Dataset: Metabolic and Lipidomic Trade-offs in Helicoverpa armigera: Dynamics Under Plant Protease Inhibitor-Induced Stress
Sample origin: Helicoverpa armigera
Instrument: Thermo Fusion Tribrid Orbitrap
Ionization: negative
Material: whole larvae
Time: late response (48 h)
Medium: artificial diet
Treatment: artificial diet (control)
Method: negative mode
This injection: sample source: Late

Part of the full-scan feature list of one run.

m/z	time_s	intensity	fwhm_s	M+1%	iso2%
693.8521	1035	1.0e4	38	-	-
401.9261	1037	6.0e4	125	-	-
812.8114	1037	3.0e4	86	-	-
655.3530	1037	1.2e4	82	-	-
574.8545	1037	1.2e4	84	-	-
812.3145	1037	1.1e4	18	-	-
732.8167	1037	9.8e3	91	-	-
672.8790	1037	9.4e3	91	-	-
908.7794	1039	6.3e4	113	-	-
676.8360	1039	2.9e4	84	-	-
723.5367	1039	1.4e4	79	-	-
836.7757	1039	9.9e3	86	-	-
1010.7613	1040	1.4e4	40	-	-
573.8563	1040	1.2e4	40	-	-
802.7826	1040	1.1e4	63	-	-
602.8353	1040	1.1e4	50	-	-
1102.7123	1040	9.9e3	29	-	-
709.8311	1042	4.0e4	88	-	-
739.8091	1042	2.2e4	88	-	-
1180.7292	1042	1.6e4	91	-	-
791.3283	1042	1.4e4	97	-	-
723.3409	1042	1.4e4	93	-	-
776.7980	1042	1.2e4	98	-	-
292.9872	1042	9.7e3	109	-	-
799.8241	1044	1.8e4	109	-	-
691.4665	1044	1.3e4	74	-	-
511.8859	1046	4.7e4	127	-	-
978.7642	1046	3.2e4	108	-	-
757.3344	1046	1.9e4	40	-	-
874.7863	1046	1.5e4	84	-	-
881.7981	1046	1.5e4	36	-	-
744.3264	1046	1.1e4	13	-	-
855.2998	1046	9.9e3	20	-	-
845.8068	1048	2.9e4	43	-	-
777.8189	1048	2.8e4	86	-	-
879.8001	1048	2.5e4	49	-	-
607.8496	1048	2.2e4	84	-	-
806.7988	1048	1.6e4	81	-	-
1147.7337	1048	1.5e4	29	-	-
663.4348	1048	1.2e4	70	-	-
1085.7614	1048	1.1e4	16	-	-
744.8238	1049	3.3e4	86	44	-
811.8128	1049	2.9e4	84	-	-
982.7801	1049	2.6e4	61	49	-
608.8480	1049	2.1e4	72	-	-
694.3612	1049	1.7e4	54	-	-
875.7846	1049	1.7e4	84	-	-
1181.7287	1049	1.6e4	83	95	-
717.8454	1049	1.4e4	122	-	-
596.8413	1049	1.4e4	117	-	-
677.8348	1049	1.2e4	68	-	-
843.7919	1049	9.4e3	23	-	-
778.8177	1051	3.1e4	75	37	-
613.8625	1051	2.9e4	81	-	-
642.8422	1051	2.7e4	88	-	-
914.7927	1051	2.5e4	59	-	-
1046.7519	1051	2.1e4	104	-	-
809.8533	1051	2.0e4	111	-	-
943.7719	1051	1.8e4	68	67	-
784.3333	1051	1.4e4	36	-	-
942.7740	1051	1.3e4	86	-	-
612.8643	1053	4.1e4	92	-	-
880.7990	1053	2.7e4	58	-	-
913.7943	1053	2.5e4	63	-	-
846.8053	1053	2.5e4	77	-	-
909.7797	1053	2.3e4	99	-	-
851.3226	1053	1.9e4	27	-	-
681.3535	1053	1.9e4	29	-	-
581.8703	1053	1.8e4	108	-	-
660.3679	1053	1.6e4	59	-	-
682.3522	1053	1.4e4	43	-	-
877.8413	1053	1.4e4	95	-	-
724.3394	1053	1.2e4	65	-	-
948.7866	1055	2.5e4	54	-	-
1016.7741	1055	2.1e4	59	-	-
981.7815	1055	2.1e4	29	-	-
1083.7631	1055	1.9e4	27	101	-
1112.7419	1055	1.7e4	100	-	-
1117.7562	1055	1.6e4	81	112	65
750.3396	1055	1.4e4	34	78	-
626.3740	1055	1.3e4	59	-	-
825.3220	1055	1.3e4	83	77	-
695.5057	1055	1.0e4	75	-	-
743.8251	1057	3.3e4	84	-	-
710.8300	1057	3.3e4	77	-	-
947.7876	1057	2.5e4	49	-	-
1049.7691	1057	2.3e4	34	88	66
1185.7435	1057	2.1e4	27	-	-
762.3487	1057	2.0e4	33	46	-
1151.7506	1057	1.9e4	23	86	68
830.3363	1057	1.8e4	47	-	-
715.3476	1057	1.7e4	79	70	-
1187.7467	1057	1.6e4	20	-	-
927.3032	1057	1.4e4	65	-	-
445.0743	1057	1.4e4	31	-	-
647.3594	1057	1.4e4	83	-	-
893.3094	1057	1.4e4	84	-	-
934.7818	1057	1.4e4	111	-	-
945.8296	1057	1.2e4	9	-	-
920.3086	1057	1.1e4	16	-	-
